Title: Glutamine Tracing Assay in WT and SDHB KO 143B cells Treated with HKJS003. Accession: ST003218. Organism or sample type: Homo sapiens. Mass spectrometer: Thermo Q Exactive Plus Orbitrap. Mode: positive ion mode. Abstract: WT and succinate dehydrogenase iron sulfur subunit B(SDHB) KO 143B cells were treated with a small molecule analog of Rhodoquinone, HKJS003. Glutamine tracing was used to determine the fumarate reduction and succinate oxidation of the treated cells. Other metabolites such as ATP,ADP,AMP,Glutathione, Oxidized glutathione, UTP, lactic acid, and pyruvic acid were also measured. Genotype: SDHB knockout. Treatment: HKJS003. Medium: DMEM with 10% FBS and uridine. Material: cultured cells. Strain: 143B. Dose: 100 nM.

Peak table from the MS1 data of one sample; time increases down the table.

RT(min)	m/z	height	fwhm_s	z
16.00	225.149	3.1e4	22	-
16.00	179.092	2.9e4	33	-
16.02	88.079	3.9e4	13	-
16.02	137.984	3.5e4	9	-
16.02	203.934	3.0e4	23	-
16.02	192.175	2.8e4	9	-
16.02	192.062	2.7e4	25	-
16.02	133.101	2.6e4	10	-
16.02	178.086	2.6e4	12	-
16.02	95.050	2.5e4	16	-
16.02	156.988	2.0e4	13	-
16.04	111.081	2.9e4	32	-
16.04	227.128	2.9e4	7	-
16.04	400.244	2.6e4	26	-
16.04	163.098	2.5e4	13	-
16.04	109.065	2.5e4	22	-
16.07	300.253	2.4e4	35	-
16.07	285.200	2.4e4	16	-
16.07	198.113	2.4e4	12	-
16.07	140.071	2.3e4	12	-
16.09	298.020	3.0e4	23	-
16.09	212.165	2.5e4	7	-
16.12	375.014	2.8e4	19	-
16.12	198.186	2.4e4	13	-
16.14	206.118	2.5e4	12	-
16.14	132.166	2.4e4	23	-
16.14	96.064	2.2e4	10	-
16.17	104.107	1.7e5	7	-
16.17	153.033	3.3e4	13	-
16.17	200.201	3.0e4	25	-
16.19	123.092	3.0e4	6	-
16.21	212.033	2.7e4	9	-
16.21	131.071	2.6e4	7	-
16.21	166.098	2.5e4	35	-
16.21	186.124	2.2e4	17	-
16.24	74.101	7.5e4	9	-
16.24	192.102	4.3e4	30	-
16.24	111.045	2.8e4	10	-
16.26	172.147	2.5e4	6	-
16.26	225.149	2.2e4	7	-
16.29	389.346	2.8e4	10	-
16.33	686.202	2.9e4	20	-
16.33	161.096	2.8e4	22	-
16.33	274.201	2.2e4	6	-
16.33	122.060	2.2e4	22	-
